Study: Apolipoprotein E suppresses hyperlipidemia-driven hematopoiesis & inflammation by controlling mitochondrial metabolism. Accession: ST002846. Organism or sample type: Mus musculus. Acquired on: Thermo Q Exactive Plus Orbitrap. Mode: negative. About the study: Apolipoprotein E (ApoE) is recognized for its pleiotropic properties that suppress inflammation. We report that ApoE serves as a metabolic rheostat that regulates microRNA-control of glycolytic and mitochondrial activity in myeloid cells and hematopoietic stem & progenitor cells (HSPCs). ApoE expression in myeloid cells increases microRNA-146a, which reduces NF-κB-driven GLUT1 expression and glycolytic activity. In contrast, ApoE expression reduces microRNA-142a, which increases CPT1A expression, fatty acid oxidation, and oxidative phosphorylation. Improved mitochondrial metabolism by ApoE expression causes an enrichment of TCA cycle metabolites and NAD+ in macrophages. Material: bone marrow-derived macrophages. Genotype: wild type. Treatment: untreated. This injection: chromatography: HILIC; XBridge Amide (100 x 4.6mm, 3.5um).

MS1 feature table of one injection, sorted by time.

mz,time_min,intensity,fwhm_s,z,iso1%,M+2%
331.177,6.20,8.0e4,29,-,-,-
315.068,6.20,7.7e4,22,-,-,-
204.060,6.20,7.4e4,36,-,-,-
148.070,6.20,6.8e4,26,-,-,-
103.004,6.20,6.7e4,31,-,-,-
303.109,6.20,6.3e4,53,-,-,-
328.063,6.20,6.0e4,24,-,-,-
291.109,6.20,6.0e4,27,-,-,-
138.056,6.20,5.1e4,12,-,-,-
297.171,6.22,4.1e5,22,1,19,-
241.085,6.22,3.5e5,35,-,-,-
127.004,6.22,1.2e5,38,-,-,-
232.091,6.22,1.1e5,40,-,-,-
363.113,6.22,1.0e5,14,-,-,-
177.023,6.22,9.2e4,19,-,-,-
333.156,6.22,8.9e4,55,-,-,-
314.084,6.22,8.8e4,31,-,-,-
371.105,6.22,7.5e4,33,-,-,-
303.233,6.22,6.5e4,49,-,-,-
260.122,6.22,6.3e4,28,-,-,-
124.002,6.22,5.5e4,19,-,-,-
327.146,6.22,4.9e4,14,-,-,-
217.072,6.25,1.0e6,33,1,10,-
158.083,6.25,9.3e5,49,1,9,-
341.162,6.25,3.3e5,21,1,18,-
329.047,6.25,1.7e5,29,-,-,-
169.012,6.25,1.4e5,39,-,-,-
342.079,6.25,1.2e5,33,-,-,-
375.167,6.25,1.2e5,49,-,-,-
214.049,6.25,1.2e5,22,-,-,-
335.172,6.25,1.1e5,41,-,-,-
180.088,6.25,9.0e4,101,-,-,-
347.172,6.25,8.6e4,29,-,-,-
176.101,6.25,7.9e4,46,-,-,-
218.148,6.25,6.6e4,38,-,-,-
289.093,6.25,5.5e4,21,-,-,-
273.038,6.25,4.9e4,21,-,-,-
147.067,6.28,9.7e5,44,-,-,-
143.035,6.28,9.2e5,27,-,-,-
203.129,6.28,8.0e5,51,-,-,-
189.077,6.28,7.8e5,44,-,-,-
175.062,6.28,6.2e5,44,1,8,-
359.172,6.28,5.7e5,21,1,17,-
189.041,6.28,5.2e5,36,-,-,-
127.040,6.28,4.8e5,55,-,-,-
157.994,6.28,4.6e5,116,-,-,-
177.077,6.28,4.1e5,36,-,-,-
191.093,6.28,3.5e5,34,-,-,-
169.051,6.28,3.3e5,55,-,-,-
87.045,6.28,3.1e5,41,-,-,-
205.072,6.28,2.8e5,38,-,-,-
271.192,6.28,2.8e5,12,-,-,-
247.119,6.28,2.4e5,50,-,-,-
155.072,6.28,2.3e5,53,-,-,-
163.019,6.28,2.3e5,31,-,-,-
112.041,6.28,2.3e5,41,-,-,-
295.086,6.28,2.1e5,39,-,-,-
305.125,6.28,2.1e5,41,-,-,-
151.061,6.28,1.9e5,22,-,-,-
235.119,6.28,1.9e5,38,-,-,-
99.045,6.28,1.8e5,38,-,-,-
238.994,6.28,1.7e5,73,-,-,-
148.062,6.28,1.7e5,26,-,-,-
263.150,6.28,1.7e5,34,-,-,-
294.020,6.28,1.3e5,48,-,-,-
399.089,6.28,1.3e5,19,-,-,-
232.979,6.28,1.2e5,82,-,-,-
113.025,6.28,1.1e5,67,-,-,-
277.096,6.28,1.1e5,51,-,-,-
236.972,6.28,1.1e5,68,-,-,-
235.083,6.28,9.9e4,36,-,-,-
313.052,6.28,9.1e4,20,-,-,-
245.067,6.28,8.8e4,60,-,-,-
225.044,6.28,7.9e4,32,-,-,-
251.981,6.28,7.8e4,26,-,-,-
287.995,6.28,7.2e4,24,-,-,-
303.068,6.28,7.1e4,31,-,-,-
186.036,6.28,6.6e4,19,-,-,-
253.039,6.28,6.5e4,19,-,-,-
349.188,6.28,6.0e4,24,-,-,-
339.112,6.28,6.0e4,12,-,-,-
141.062,6.28,5.5e4,32,-,-,-
134.047,6.31,6.6e5,22,-,-,-
205.108,6.31,5.6e5,44,-,-,-
145.015,6.31,2.9e5,43,-,-,-
300.068,6.31,1.8e5,36,-,-,-
167.878,6.31,1.7e5,39,-,-,-
141.056,6.31,1.6e5,51,-,-,-
158.046,6.31,1.5e5,44,-,-,-
169.878,6.31,1.4e5,37,-,-,-
319.008,6.31,1.3e5,31,-,-,-
141.013,6.31,1.2e5,27,-,-,-
141.191,6.31,1.1e5,15,-,-,-
116.026,6.31,9.0e4,78,-,-,-
293.028,6.31,8.7e4,17,-,-,-
239.092,6.31,8.2e4,92,-,-,-
136.008,6.31,7.7e4,28,-,-,-
283.086,6.31,7.6e4,39,-,-,-
111.009,6.31,5.4e4,17,-,-,-
131.035,6.34,1.1e6,34,-,-,-
192.067,6.34,5.6e5,58,1,14,-
261.135,6.34,5.3e5,43,1,14,-
85.030,6.34,3.9e5,114,-,-,-
247.083,6.34,2.2e5,53,-,-,-
184.039,6.34,2.2e5,22,-,-,-
127.001,6.34,1.4e5,75,-,-,-
124.999,6.34,1.1e5,60,-,-,-
157.006,6.34,9.9e4,135,-,-,-
119.031,6.34,9.1e4,138,-,-,-
327.068,6.34,8.6e4,22,-,-,-
156.984,6.34,8.6e4,111,-,-,-
140.843,6.34,7.7e4,39,-,-,-
354.985,6.34,7.0e4,24,-,-,-
331.044,6.34,6.5e4,19,-,-,-
156.986,6.34,6.2e4,27,-,-,-
142.975,6.34,5.9e4,15,-,-,-
170.024,6.34,5.7e4,12,-,-,-
125.900,6.37,5.0e5,51,-,-,-
238.049,6.37,1.5e5,31,-,-,-
337.133,6.37,1.2e5,36,-,-,-
293.070,6.37,1.2e5,25,-,-,-
297.112,6.37,1.1e5,29,-,-,-
197.049,6.37,1.0e5,104,-,-,-
259.041,6.37,8.6e4,34,-,-,-
243.046,6.37,7.2e4,31,-,-,-
122.986,6.37,7.0e4,37,-,-,-
202.072,6.37,6.7e4,27,-,-,-
98.025,6.40,2.9e5,37,-,-,-
175.025,6.40,9.7e4,43,-,-,-
137.987,6.40,6.6e4,34,-,-,-
168.067,6.42,9.8e5,34,1,7,-
175.098,6.42,8.5e5,50,-,-,-
241.031,6.42,8.5e5,94,1,6,43
173.005,6.42,7.0e5,31,-,-,-
250.982,6.42,6.7e5,33,-,-,-
195.088,6.42,3.6e5,24,-,-,-
252.979,6.42,3.2e5,31,-,-,-
175.002,6.42,2.5e5,33,-,-,-
171.043,6.42,2.1e5,17,-,-,-
190.971,6.42,2.0e5,25,-,-,-
207.043,6.42,2.0e5,27,-,-,-
204.044,6.42,2.0e5,14,-,-,-
293.161,6.42,1.9e5,17,-,-,-
127.898,6.42,1.8e5,79,-,-,-
141.023,6.42,1.3e5,49,-,-,-
273.057,6.42,1.3e5,31,-,-,-
196.995,6.42,1.3e5,39,-,-,-
192.968,6.42,1.2e5,27,-,-,-
167.035,6.42,1.2e5,17,-,-,-
158.995,6.42,1.1e5,42,-,-,-
204.052,6.42,1.0e5,10,-,-,-
170.046,6.42,8.7e4,44,-,-,-
188.057,6.42,8.5e4,31,-,-,-
119.040,6.42,8.2e4,46,-,-,-
240.046,6.42,8.0e4,14,-,-,-
242.025,6.42,7.7e4,17,-,-,-
190.081,6.42,7.7e4,41,-,-,-
229.089,6.42,7.3e4,33,-,-,-
267.055,6.42,6.8e4,19,-,-,-
221.103,6.42,5.4e4,34,-,-,-
279.039,6.45,1.1e6,10,1,9,32
158.989,6.45,8.1e5,116,-,-,-
201.026,6.45,7.2e5,77,1,14,-
161.046,6.45,6.7e5,22,-,-,-
114.056,6.45,6.2e5,316,-,-,-
127.077,6.45,5.9e5,51,-,-,-
210.932,6.45,5.1e5,20,-,-,-
233.103,6.45,4.6e5,43,-,-,-
275.036,6.45,4.1e5,34,-,-,-
135.971,6.45,4.0e5,112,-,-,-
223.020,6.45,2.9e5,58,-,-,-
126.905,6.45,2.8e5,37,-,-,-
112.986,6.45,2.5e5,57,-,-,-
286.912,6.45,2.4e5,17,-,-,-
240.028,6.45,2.2e5,22,-,-,-
243.063,6.45,1.9e5,20,-,-,-
277.033,6.45,1.6e5,34,-,-,-
233.067,6.45,1.4e5,36,-,-,-
281.002,6.45,1.3e5,24,-,-,-
232.925,6.45,1.3e5,60,-,-,-
209.934,6.45,1.3e5,14,-,-,-
154.051,6.45,1.2e5,58,-,-,-
271.042,6.45,1.2e5,31,-,-,-
288.909,6.45,1.2e5,22,-,-,-
177.041,6.45,1.1e5,17,-,-,-
306.058,6.45,1.1e5,7,-,-,-
314.125,6.45,9.9e4,7,-,-,-
329.198,6.45,9.7e4,17,-,-,-
299.007,6.45,8.0e4,43,-,-,-
314.981,6.45,7.6e4,43,-,-,-
155.035,6.45,7.2e4,44,-,-,-
302.065,6.45,7.1e4,26,-,-,-
150.056,6.45,7.0e4,36,-,-,-
206.112,6.45,6.9e4,39,-,-,-
268.947,6.45,6.8e4,10,-,-,-
83.051,6.45,6.1e4,32,-,-,-
171.875,6.45,6.1e4,27,-,-,-
337.019,6.45,5.6e4,10,-,-,-
135.032,6.48,3.0e5,19,-,-,-
156.998,6.48,2.8e5,126,-,-,-
